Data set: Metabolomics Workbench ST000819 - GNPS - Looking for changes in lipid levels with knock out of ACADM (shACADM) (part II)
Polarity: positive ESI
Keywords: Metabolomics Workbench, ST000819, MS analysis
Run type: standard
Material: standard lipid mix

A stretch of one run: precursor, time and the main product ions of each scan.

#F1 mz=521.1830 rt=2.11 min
'59.0636': 31;
'101.1115': 1;
'133.0834': 2;
'134.0944': 1;
'252.8862': 1;
'338.8500': 1;
'352.9639': 1;
'356.8965': 1;
'398.8106': 2;
'400.9437': 1;
'400.9720': 1;
'416.9666': 1;
'458.9725': 3;
'460.8692': 5;
'460.9465': 4;
'461.1025': 1;
'476.9169': 1;
'477.0664': 1;
'504.2840': 1;
'504.3085': 4;
'521.1819': 100

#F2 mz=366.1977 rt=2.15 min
'84.0867': 1;
'88.1139': 28;
'89.0597': 1;
'149.0221': 2;
'181.0564': 3;
'195.1240': 3;
'201.0494': 7;
'215.1265': 1;
'223.1113': 2;
'279.0934': 100;
'282.1805': 3;
'296.9063': 2;
'306.1380': 2;
'324.1981': 4;
'331.2505': 4;
'348.1971': 1;
'349.1869': 3;
'349.2098': 3;
'349.2328': 3;
'349.2597': 2;
'349.2935': 8;
'366.1995': 32

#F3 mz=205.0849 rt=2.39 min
'79.0561': 5;
'81.0805': 16;
'84.9959': 27;
'96.0893': 12;
'97.1040': 6;
'103.0082': 12;
'118.0841': 32;
'118.1231': 52;
'122.9441': 26;
'123.0748': 7;
'124.0795': 13;
'125.0288': 20;
'127.9588': 27;
'142.0932': 21;
'145.0519': 14;
'159.0842': 7;
'169.9658': 58;
'170.0910': 66;
'170.1197': 62;
'186.9905': 24;
'188.1007': 100;
'188.1203': 16

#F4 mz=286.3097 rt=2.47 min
'57.0745': 2;
'58.0688': 5;
'59.0632': 6;
'71.0875': 2;
'88.1112': 3;
'95.0873': 2;
'107.0856': 2;
'119.0860': 2;
'121.1002': 2;
'141.1273': 3;
'155.1422': 3;
'205.1939': 2;
'215.1801': 4;
'223.2073': 3;
'233.1895': 7;
'251.2002': 33;
'251.2323': 2;
'268.3010': 4;
'269.1777': 2;
'269.2114': 52;
'269.2476': 5;
'286.3105': 100

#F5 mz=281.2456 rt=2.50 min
'84.0803': 28;
'95.0890': 38;
'98.9740': 51;
'114.0336': 18;
'123.0774': 19;
'137.0802': 25;
'149.0264': 16;
'150.0235': 40;
'151.0315': 31;
'158.9977': 33;
'159.0382': 16;
'160.9972': 38;
'161.0272': 16;
'179.1065': 17;
'198.1207': 45;
'198.1594': 48;
'239.1528': 13;
'263.1897': 70;
'263.2302': 31;
'263.2408': 81;
'264.1580': 21;
'281.2469': 100

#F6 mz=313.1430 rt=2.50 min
'59.0608': 4;
'59.0671': 5;
'65.0411': 2;
'91.0552': 66;
'110.0656': 4;
'119.0840': 4;
'127.0596': 3;
'149.0222': 100;
'168.1474': 3;
'185.1348': 2;
'205.0858': 37;
'239.0639': 2;
'239.0745': 8;
'253.2315': 2;
'271.9440': 2;
'277.2061': 2;
'278.2316': 7;
'295.2415': 2;
'296.1431': 3;
'296.2079': 4;
'296.2327': 16;
'313.1411': 58

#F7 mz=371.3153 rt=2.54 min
'59.0630': 100;
'88.1136': 21;
'89.1183': 6;
'101.0595': 6;
'102.1266': 7;
'111.0458': 10;
'129.0542': 30;
'132.1347': 4;
'147.0660': 12;
'177.1123': 4;
'241.1797': 10;
'259.1896': 14;
'267.0022': 8;
'294.2055': 4;
'310.3084': 4;
'311.0798': 5;
'311.2201': 7;
'336.1590': 4;
'353.2530': 4;
'354.3081': 6;
'354.3441': 13;
'355.0717': 4

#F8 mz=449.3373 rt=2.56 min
'59.0634': 42;
'59.0906': 2;
'88.1140': 4;
'195.0937': 3;
'256.9983': 4;
'291.1895': 4;
'328.9841': 3;
'343.0045': 3;
'343.0306': 2;
'344.9638': 4;
'355.3549': 2;
'388.9062': 2;
'388.9424': 2;
'388.9786': 4;
'389.0547': 2;
'389.1171': 4;
'414.2827': 6;
'414.3117': 3;
'414.3351': 2;
'432.2439': 4;
'432.2996': 3;
'449.3340': 100

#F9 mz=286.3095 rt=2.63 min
'57.0742': 2;
'58.0686': 5;
'59.0642': 4;
'81.0707': 2;
'88.1144': 2;
'95.0868': 1;
'121.1012': 2;
'135.0819': 1;
'135.1154': 2;
'141.1269': 2;
'155.1438': 2;
'205.1942': 2;
'215.1800': 3;
'223.2051': 3;
'233.1888': 5;
'233.2273': 2;
'251.2000': 31;
'268.3013': 4;
'269.1748': 1;
'269.2114': 46;
'269.2463': 4;
'286.3102': 100

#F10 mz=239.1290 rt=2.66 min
'59.0513': 9;
'59.0662': 5;
'77.0431': 14;
'84.0807': 9;
'88.1149': 6;
'89.0594': 5;
'98.9753': 5;
'105.0340': 46;
'110.0249': 5;
'127.0512': 12;
'133.0854': 5;
'136.0825': 7;
'154.0838': 9;
'155.0433': 11;
'163.0753': 100;
'170.0786': 13;
'177.1195': 7;
'180.9728': 6;
'197.0896': 19;
'197.1298': 11;
'211.1725': 8;
'221.1216': 5

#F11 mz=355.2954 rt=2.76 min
'59.0630': 44;
'88.1160': 5;
'101.1084': 5;
'102.0883': 2;
'102.1297': 3;
'175.1393': 2;
'190.9119': 6;
'199.0756': 8;
'234.9077': 6;
'236.1641': 3;
'243.0561': 8;
'251.0261': 4;
'254.1458': 3;
'255.1383': 5;
'295.0691': 4;
'295.1977': 4;
'319.2198': 4;
'337.2403': 3;
'338.1364': 4;
'338.1772': 10;
'338.2220': 16;
'355.2904': 100

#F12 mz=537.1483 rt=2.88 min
'207.0258': 9;
'223.0648': 22;
'266.9985': 34;
'281.0533': 40;
'282.0512': 22;
'341.0128': 4;
'355.0704': 89;
'371.0994': 100;
'372.9355': 5;
'412.8716': 5;
'415.0397': 8;
'416.0246': 12;
'416.8834': 5;
'416.9382': 7;
'474.9253': 4;
'475.0175': 4;
'476.9081': 5;
'476.9460': 4;
'477.0099': 5;
'504.1151': 18;
'520.1405': 5;
'520.1823': 4

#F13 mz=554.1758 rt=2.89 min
'73.0485': 2;
'207.0317': 8;
'223.0629': 26;
'266.9984': 17;
'268.9782': 1;
'281.0499': 22;
'297.0815': 6;
'315.0902': 1;
'341.0165': 4;
'355.0693': 69;
'371.1009': 100;
'429.0868': 2;
'445.1182': 3;
'503.1091': 1;
'519.1387': 6;
'537.1481': 11;
'554.1749': 31

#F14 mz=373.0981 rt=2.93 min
'59.0645': 7;
'73.0495': 9;
'88.1133': 4;
'252.9683': 7;
'266.9915': 7;
'267.0074': 10;
'268.0022': 7;
'268.9979': 38;
'271.9403': 38;
'283.0468': 4;
'291.1954': 5;
'296.9133': 5;
'312.9842': 5;
'313.0566': 5;
'313.1353': 4;
'313.1705': 5;
'355.0694': 9;
'355.1075': 5;
'355.2990': 6;
'356.1114': 20;
'357.0672': 100;
'373.0987': 71

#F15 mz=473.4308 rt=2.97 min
'59.0632': 1;
'88.0784': 4;
'88.1133': 98;
'353.1998': 2;
'390.2827': 1;
'413.2657': 3;
'456.3272': 1;
'473.4312': 100

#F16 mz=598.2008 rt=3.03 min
'59.0646': 100;
'281.0473': 7;
'341.1031': 11;
'355.0678': 15;
'431.8583': 4;
'431.9111': 4;
'473.9986': 4;
'493.9847': 4;
'503.1079': 13;
'536.0182': 5;
'536.0411': 27;
'537.9299': 46;
'538.1755': 9;
'538.2089': 23;
'563.0928': 9;
'563.1311': 16;
'563.3139': 19

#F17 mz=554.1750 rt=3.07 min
'73.0482': 2;
'207.0313': 7;
'223.0632': 24;
'266.9981': 15;
'268.9818': 1;
'281.0503': 18;
'297.0819': 5;
'341.0168': 3;
'355.0694': 60;
'371.1006': 100;
'429.0852': 2;
'445.1190': 2;
'494.2393': 2;
'503.1010': 2;
'519.1381': 7;
'537.1484': 10;
'554.1749': 32

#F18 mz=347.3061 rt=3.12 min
'59.0642': 8;
'87.1015': 13;
'95.0896': 8;
'98.9870': 32;
'127.0804': 8;
'161.0792': 13;
'210.1226': 15;
'255.2515': 32;
'279.0908': 25;
'312.2315': 18;
'329.2910': 100;
'330.0068': 55;
'330.1492': 61;
'330.2174': 31

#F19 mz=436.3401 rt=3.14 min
'88.1124': 8;
'127.1495': 3;
'145.9784': 3;
'149.0213': 51;
'167.0393': 2;
'183.9477': 10;
'275.1687': 9;
'279.1557': 6;
'335.1288': 3;
'368.2679': 2;
'368.2908': 13;
'376.2685': 5;
'391.2794': 28;
'391.2972': 23;
'394.2815': 4;
'395.2896': 5;
'401.2808': 10;
'401.3049': 4;
'419.3154': 41;
'419.3721': 4;
'419.4017': 8;
'436.3369': 100

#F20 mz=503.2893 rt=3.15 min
'309.2094': 56;
'327.2209': 2;
'383.2449': 10;
'441.1961': 1;
'443.2090': 1;
'443.2665': 100;
'444.2715': 1;
'503.2915': 6

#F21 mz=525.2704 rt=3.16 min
'181.0834': 3;
'213.0039': 3;
'367.2825': 3;
'391.2090': 18;
'405.2242': 2;
'443.2532': 1;
'465.2475': 100;
'525.2687': 39

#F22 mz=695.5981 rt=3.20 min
'350.3060': 2;
'351.3077': 100;
'580.5370': 26;
'695.5989': 45

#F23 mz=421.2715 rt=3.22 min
'59.0644': 3;
'95.0878': 1;
'113.0000': 17;
'143.1526': 4;
'169.0249': 79;
'171.1324': 2;
'198.9574': 4;
'214.9505': 2;
'256.9590': 3;
'257.0021': 14;
'272.9411': 2;
'295.1336': 1;
'300.9870': 4;
'309.2083': 6;
'321.1419': 6;
'326.0403': 4;
'338.9684': 6;
'361.0515': 4;
'361.0869': 3;
'368.3283': 2;
'404.2306': 2;
'421.2703': 100

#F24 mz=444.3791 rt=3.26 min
'59.0633': 46;
'88.1137': 1;
'118.1233': 1;
'185.1136': 2;
'277.2224': 1;
'310.2046': 1;
'310.2212': 1;
'315.1750': 2;
'399.2619': 2;
'409.2550': 1;
'427.2744': 1;
'427.3076': 4;
'427.3790': 2;
'444.3781': 100

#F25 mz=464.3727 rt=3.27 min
'74.0986': 68;
'88.1126': 2;
'149.0237': 1;
'171.1314': 1;
'171.1445': 1;
'177.0750': 1;
'207.0342': 6;
'223.0628': 13;
'225.0444': 1;
'228.1975': 1;
'341.0211': 8;
'343.0153': 6;
'391.2899': 1;
'429.0765': 5;
'429.0985': 6;
'431.0953': 3;
'447.1026': 6;
'447.1224': 7;
'447.2152': 2;
'447.3589': 4;
'464.3725': 100

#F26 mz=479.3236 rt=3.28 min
'59.0641': 29;
'88.0756': 2;
'88.0886': 1;
'88.1128': 100;
'89.1164': 27;
'314.9463': 1;
'372.0985': 1;
'419.1635': 2;
'479.3221': 87

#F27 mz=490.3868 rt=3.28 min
'55.0574': 2;
'83.0864': 1;
'99.0911': 1;
'100.1113': 51;
'104.0680': 1;
'118.1229': 1;
'149.0214': 5;
'313.2691': 5;
'455.2923': 1;
'455.3310': 9;
'455.3766': 1;
'473.2924': 11;
'473.3200': 3;
'490.3888': 100

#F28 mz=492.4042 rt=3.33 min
'60.0849': 2;
'88.1129': 1;
'100.1125': 1;
'101.1079': 3;
'102.1283': 100;
'149.0225': 3;
'251.0458': 10;
'307.1095': 15;
'325.2136': 1;
'363.1717': 43;
'369.0086': 1;
'383.0313': 2;
'391.2859': 3;
'397.0786': 1;
'409.2200': 1;
'419.2350': 27;
'475.1814': 2;
'475.2951': 55;
'492.4022': 56

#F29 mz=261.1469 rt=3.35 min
'74.0993': 4;
'88.1137': 7;
'89.1133': 5;
'98.9765': 100;
'99.9800': 29;
'140.0016': 26;
'141.0045': 25;
'141.0413': 5;
'158.9964': 29;
'159.0330': 23;
'159.9989': 22;
'160.0356': 20;
'184.1053': 4;
'200.0229': 6;
'200.0598': 5;
'201.0249': 10;
'201.0618': 26;
'220.0587': 12;
'220.0950': 6;
'243.2101': 5;
'244.1157': 4;
'244.1923': 7

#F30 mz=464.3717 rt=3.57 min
'73.0498': 1;
'74.0982': 66;
'88.1136': 1;
'147.0649': 1;
'171.1377': 2;
'207.0316': 1;
'223.0617': 3;
'324.9821': 1;
'341.0176': 16;
'342.0203': 1;
'343.0136': 4;
'429.0881': 32;
'431.0899': 2;
'447.1052': 14;
'447.3405': 2;
'464.3719': 100

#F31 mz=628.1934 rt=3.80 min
'73.0487': 2;
'147.0650': 1;
'149.0438': 1;
'207.0313': 5;
'223.0630': 27;
'241.0736': 4;
'266.9984': 16;
'268.9780': 1;
'281.0503': 19;
'297.0810': 9;
'341.0172': 18;
'355.0691': 86;
'371.1004': 100;
'389.1120': 3;
'429.0880': 16;
'445.1189': 30;
'577.1248': 1;
'593.1547': 10;
'611.1671': 6;
'628.1923': 61

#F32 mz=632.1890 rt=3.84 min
'223.0643': 8;
'225.0608': 11;
'268.9965': 8;
'283.0493': 9;
'343.0156': 7;
'355.0702': 8;
'356.0700': 9;
'357.0673': 39;
'358.0684': 18;
'359.0670': 26;
'371.1004': 9;
'372.1023': 11;
'373.0980': 49;
'374.0990': 22;
'375.0971': 32;
'433.0849': 8;
'447.1180': 11;
'448.1196': 6;
'449.1163': 14;
'597.1544': 9;
'615.1598': 7;
'632.1888': 100

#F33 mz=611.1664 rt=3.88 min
'128.9513': 3;
'207.0273': 12;
'223.0648': 43;
'266.9979': 17;
'268.0077': 8;
'281.0528': 10;
'297.0803': 7;
'355.0699': 94;
'355.1025': 9;
'356.0654': 14;
'356.0899': 9;
'371.0966': 100;
'401.9739': 4;
'416.0442': 6;
'429.0804': 18;
'445.1135': 19;
'445.1341': 2;
'486.9737': 2;
'489.0580': 4;
'550.8982': 11;
'551.1948': 7;
'577.1099': 2

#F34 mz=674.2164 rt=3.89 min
'59.0651': 15;
'60.0666': 1;
'323.1878': 1;
'402.8232': 1;
'447.8197': 3;
'534.9633': 2;
'545.3090': 1;
'549.0149': 2;
'549.0314': 1;
'551.8991': 3;
'552.1943': 2;
'553.0320': 1;
'639.0569': 2;
'674.2145': 100

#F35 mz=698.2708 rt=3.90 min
'88.0742': 2;
'88.1135': 32;
'221.0825': 2;
'355.0693': 5;
'367.1245': 1;
'575.9120': 2;
'589.1563': 3;
'663.2239': 3;
'698.2659': 100

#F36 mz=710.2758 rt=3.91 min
'83.0897': 2;
'88.1111': 3;
'88.1248': 1;
'100.1137': 20;
'135.0609': 23;
'197.0750': 9;
'462.9885': 6;
'525.0175': 10;
'537.0132': 72;
'590.0662': 2;
'599.0400': 45;
'606.2501': 6;
'615.0602': 25;
'615.0909': 6;
'650.1126': 6;
'675.0671': 9;
'675.1130': 8;
'675.2575': 3;
'693.1188': 12;
'710.2748': 100

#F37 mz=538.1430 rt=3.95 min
'190.9982': 2;
'207.0315': 31;
'209.0103': 1;
'223.0633': 79;
'225.0407': 3;
'265.0199': 2;
'281.0503': 100;
'283.0487': 1;
'297.0805': 21;
'299.0605': 17;
'415.0352': 2;
'503.1071': 9;
'521.1170': 42;
'538.1443': 44

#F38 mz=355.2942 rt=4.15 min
'59.0637': 32;
'88.1142': 5;
'89.1174': 2;
'101.1034': 2;
'102.0916': 2;
'187.0015': 2;
'190.9120': 2;
'199.0733': 5;
'229.0365': 3;
'234.9093': 2;
'243.0643': 2;
'254.1714': 3;
'255.1346': 3;
'266.9954': 3;
'295.1950': 6;
'299.1631': 3;
'321.3099': 2;
'337.2369': 2;
'338.1771': 2;
'338.2230': 4;
'338.3416': 26;
'355.2919': 100

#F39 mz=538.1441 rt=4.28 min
'147.0657': 1;
'191.0000': 2;
'207.0316': 37;
'209.0108': 2;
'223.0627': 100;
'225.0414': 3;
'281.0503': 80;
'297.0815': 10;
'299.0605': 18;
'326.9673': 2;
'341.0157': 1;
'415.0367': 3;
'431.0672': 1;
'503.1060': 9;
'521.1158': 44;
'538.1432': 41

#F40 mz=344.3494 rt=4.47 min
'88.1136': 3;
'89.0602': 1;
'98.9848': 5;
'133.0852': 2;
'152.0609': 2;
'153.0706': 2;
'174.9920': 5;
'177.1123': 1;
'215.0235': 3;
'228.0879': 2;
'233.0341': 2;
'251.0001': 6;
'251.0456': 2;
'291.1953': 1;
'309.2060': 3;
'326.0486': 1;
'327.0060': 13;
'327.0771': 64;
'327.2031': 11;
'327.2542': 1;
'327.3188': 1;
'344.3490': 100

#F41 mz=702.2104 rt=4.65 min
'147.0650': 2;
'149.0445': 1;
'207.0314': 4;
'221.0836': 1;
'223.0630': 16;
'266.9984': 11;
'281.0507': 19;
'297.0820': 11;
'315.0923': 4;
'341.0175': 28;
'355.0696': 62;
'371.1008': 64;
'415.0359': 1;
'429.0881': 48;
'445.1193': 46;
'463.1295': 2;
'503.1071': 2;
'519.1384': 4;
'651.1425': 2;
'667.1748': 16;
'685.1857': 3;
'702.2113': 100

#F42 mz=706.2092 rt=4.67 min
'225.0603': 4;
'283.0478': 5;
'343.0152': 8;
'345.0123': 4;
'355.0680': 5;
'356.0688': 7;
'357.0669': 19;
'358.0675': 8;
'359.0650': 8;
'371.1005': 5;
'372.1017': 6;
'373.0965': 22;
'374.0994': 8;
'375.0972': 9;
'431.0858': 13;
'432.0852': 7;
'433.0837': 11;
'447.1172': 12;
'448.1166': 7;
'449.1151': 11;
'671.1713': 11;
'706.2079': 100

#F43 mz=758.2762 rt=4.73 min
'69.0459': 1;
'74.0982': 15;
'281.0441': 3;
'326.9688': 1;
'341.0233': 1;
'355.0666': 1;
'415.0440': 2;
'420.8987': 1;
'429.0877': 3;
'503.1123': 1;
'675.1773': 1;
'698.1085': 1;
'758.2698': 100

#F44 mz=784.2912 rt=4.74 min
'83.0892': 1;
'100.1123': 13;
'135.0610': 3;
'197.0763': 2;
'403.0155': 1;
'460.9466': 8;
'502.0777': 2;
'522.9634': 6;
'599.0374': 4;
'610.9904': 1;
'611.0375': 23;
'661.0457': 2;
'673.0495': 3;
'677.0789': 3;
'689.0692': 3;
'689.1047': 1;
'724.1046': 1;
'724.1336': 5;
'749.0894': 1;
'749.1212': 1;
'767.1318': 3;
'784.2881': 100

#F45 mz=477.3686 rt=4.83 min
'59.0636': 38;
'88.1138': 2;
'89.0618': 1;
'133.0875': 1;
'221.0848': 1;
'250.1805': 5;
'313.0546': 1;
'371.8358': 1;
'416.9633': 1;
'417.1521': 2;
'417.2674': 1;
'417.3323': 1;
'419.2129': 2;
'420.2466': 1;
'433.1545': 1;
'442.3174': 1;
'442.3338': 1;
'459.3687': 3;
'459.4534': 2;
'460.2550': 1;
'460.2825': 10;
'477.3676': 100

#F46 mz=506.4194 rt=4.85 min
'88.0751': 1;
'88.1131': 80;
'116.1061': 1;
'116.1462': 4;
'147.0633': 2;
'207.0327': 2;
'223.0562': 4;
'251.0930': 3;
'271.0059': 1;
'281.0489': 3;
'369.1248': 4;
'377.1838': 1;
'399.1285': 25;
'423.1986': 1;
'453.2454': 2;
'471.2237': 2;
'471.2405': 1;
'471.3998': 2;
'489.2026': 1;
'489.2813': 2;
'489.3011': 2;
'506.4186': 100

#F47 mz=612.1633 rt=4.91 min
'73.0484': 2;
'207.0308': 6;
'221.0804': 2;
'223.0615': 17;
'265.0226': 1;
'266.9979': 9;
'281.0501': 70;
'297.0816': 33;
'299.0578': 10;
'324.9817': 2;
'355.0682': 79;
'357.0750': 3;
'371.0992': 39;
'373.0818': 5;
'415.0240': 3;
'457.0049': 3;
'487.0585': 4;
'505.0881': 1;
'549.8852': 2;
'595.1047': 6;
'595.1364': 18;
'612.1622': 100

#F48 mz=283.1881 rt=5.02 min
'84.0841': 8;
'88.1161': 8;
'96.9516': 9;
'102.9669': 33;
'114.9621': 100;
'133.0974': 7;
'162.9891': 22;
'163.0251': 20;
'171.0218': 31;
'187.1479': 8;
'223.0492': 15;
'223.0919': 11;
'227.0856': 32;
'237.1852': 11;
'247.1705': 18;
'247.2374': 9;
'265.1826': 14;
'265.2147': 24;
'265.2505': 20;
'266.1076': 9;
'266.1656': 9;
'266.2010': 9

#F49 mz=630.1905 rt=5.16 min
'73.0481': 2;
'207.0315': 6;
'223.0625': 19;
'266.9975': 11;
'281.0503': 15;
'297.0791': 4;
'299.0757': 4;
'341.0197': 5;
'355.0687': 58;
'355.1029': 1;
'371.1003': 69;
'373.0976': 2;
'429.0817': 6;
'445.1187': 4;
'519.0693': 1;
'525.9999': 2;
'534.0806': 1;
'552.2970': 1;
'569.9117': 2;
'570.1295': 1;
'570.2963': 3;
'630.1868': 100

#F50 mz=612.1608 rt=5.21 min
'207.0308': 11;
'223.0630': 26;
'265.0187': 2;
'266.9985': 5;
'281.0507': 100;
'297.0820': 66;
'299.0610': 10;
'355.0693': 78;
'371.1010': 5;
'373.0794': 9;
'595.1321': 32;
'612.1617': 73

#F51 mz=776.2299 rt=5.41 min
'147.0649': 2;
'149.0443': 1;
'207.0313': 2;
'221.0837': 2;
'223.0626': 10;
'266.9979': 8;
'281.0507': 25;
'297.0820': 10;
'315.0928': 1;
'326.9662': 1;
'341.0175': 20;
'355.0693': 52;
'371.1006': 62;
'389.1112': 5;
'415.0346': 5;
'429.0881': 32;
'445.1193': 35;
'503.1068': 24;
'519.1382': 9;
'725.1623': 2;
'741.1934': 27;
'776.2291': 100

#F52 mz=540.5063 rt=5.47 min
'59.0626': 12;
'59.0680': 9;
'59.0741': 2;
'88.1150': 4;
'119.0871': 4;
'133.0847': 26;
'264.2540': 4;
'327.1916': 43;
'523.3780': 2;
'523.3990': 12;
'540.5029': 100

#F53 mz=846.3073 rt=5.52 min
'88.1131': 18;
'341.0114': 2;
'355.0688': 7;
'367.1354': 3;
'371.0979': 5;
'429.0636': 1;
'429.0910': 5;
'445.1182': 5;
'459.1313': 1;
'459.1592': 1;
'515.1705': 1;
'589.1769': 9;
'607.1955': 2;
'663.1749': 4;
'673.0455': 2;
'722.0541': 1;
'784.2931': 1;
'785.8928': 1;
'786.1757': 2;
'795.1946': 1;
'811.2321': 30;
'846.2948': 100

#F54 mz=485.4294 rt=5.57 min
'59.0635': 32;
'88.1125': 3;
'132.1387': 1;
'425.1543': 1;
'425.2679': 1;
'425.3214': 2;
'485.4316': 100

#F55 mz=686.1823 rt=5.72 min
'73.0495': 1;
'207.0313': 2;
'223.0626': 6;
'266.9985': 7;
'281.0506': 12;
'297.0816': 5;
'339.0403': 1;
'341.0173': 6;
'355.0685': 64;
'371.1009': 53;
'373.0810': 2;
'429.0876': 12;
'431.0861': 1;
'445.1190': 6;
'447.1006': 1;
'669.1570': 1;
'686.1807': 100

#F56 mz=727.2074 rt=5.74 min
'59.0629': 12;
'413.3313': 1;
'516.8953': 2;
'534.9346': 1;
'558.9916': 1;
'602.1495': 4;
'602.8674': 2;
'602.9679': 3;
'606.8488': 2;
'645.1378': 2;
'649.2455': 2;
'665.1110': 2;
'665.1376': 1;
'665.1783': 1;
'666.9832': 1;
'666.9996': 1;
'667.0342': 1;
'667.0835': 1;
'667.1703': 2;
'667.2888': 2;
'692.3027': 1;
'727.2081': 100

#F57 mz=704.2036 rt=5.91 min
'73.0493': 1;
'207.0305': 2;
'223.0624': 8;
'225.0555': 2;
'266.9973': 6;
'281.0501': 9;
'297.0797': 4;
'299.0752': 1;
'341.0172': 10;
'355.0685': 38;
'371.1001': 47;
'373.0971': 1;
'429.0875': 12;
'445.1186': 18;
'519.1382': 1;
'704.2065': 100

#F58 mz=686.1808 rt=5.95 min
'207.0317': 3;
'223.0632': 9;
'266.9983': 12;
'281.0504': 16;
'297.0811': 7;
'341.0161': 3;
'355.0689': 92;
'371.1002': 92;
'373.0800': 4;
'429.0873': 8;
'447.0977': 2;
'669.1531': 3;
'686.1810': 100

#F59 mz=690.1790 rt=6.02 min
'223.0629': 3;
'225.0605': 4;
'268.9954': 3;
'281.0499': 4;
'282.0517': 3;
'283.0486': 7;
'284.0489': 3;
'299.0779': 4;
'355.0696': 7;
'356.0699': 8;
'357.0673': 26;
'358.0675': 10;
'359.0653': 13;
'371.0991': 5;
'372.1016': 6;
'373.0982': 20;
'374.1001': 9;
'375.0950': 11;
'431.0848': 3;
'433.0851': 3;
'673.1495': 3;
'690.1743': 100

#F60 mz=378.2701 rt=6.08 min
'86.0957': 2;
'93.0716': 1;
'118.9189': 2;
'136.9303': 1;
'162.9461': 17;
'180.9581': 1;
'184.0759': 2;
'222.0177': 4;
'240.0284': 1;
'246.1482': 1;
'256.9612': 2;
'257.9596': 1;
'257.9717': 2;
'259.1546': 2;
'264.2678': 13;
'279.0849': 2;
'308.2306': 2;
'343.1730': 1;
'361.2979': 3;
'363.2590': 1;
'369.2656': 34;
'378.2721': 100

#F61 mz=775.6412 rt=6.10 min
'184.0730': 23;
'699.5811': 1;
'717.5876': 100;
'775.6418': 17

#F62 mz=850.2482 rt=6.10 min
'147.0653': 1;
'207.0312': 2;
'221.0832': 3;
'223.0629': 7;
'266.9980': 7;
'281.0503': 17;
'297.0815': 7;
'341.0170': 17;
'355.0688': 63;
'371.1002': 56;
'389.1114': 2;
'415.0354': 3;
'429.0876': 29;
'445.1190': 36;
'463.1291': 2;
'503.1050': 11;
'519.1368': 7;
'577.1236': 6;
'593.1548': 2;
'799.1776': 2;
'815.2103': 29;
'850.2454': 100

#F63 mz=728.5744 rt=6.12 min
'184.0725': 29;
'516.5201': 3;
'534.5211': 1;
'556.5059': 20;
'557.5352': 1;
'680.4945': 38;
'699.0269': 3;
'699.5970': 1;
'717.5898': 100;
'718.6048': 3;
'728.5757': 25
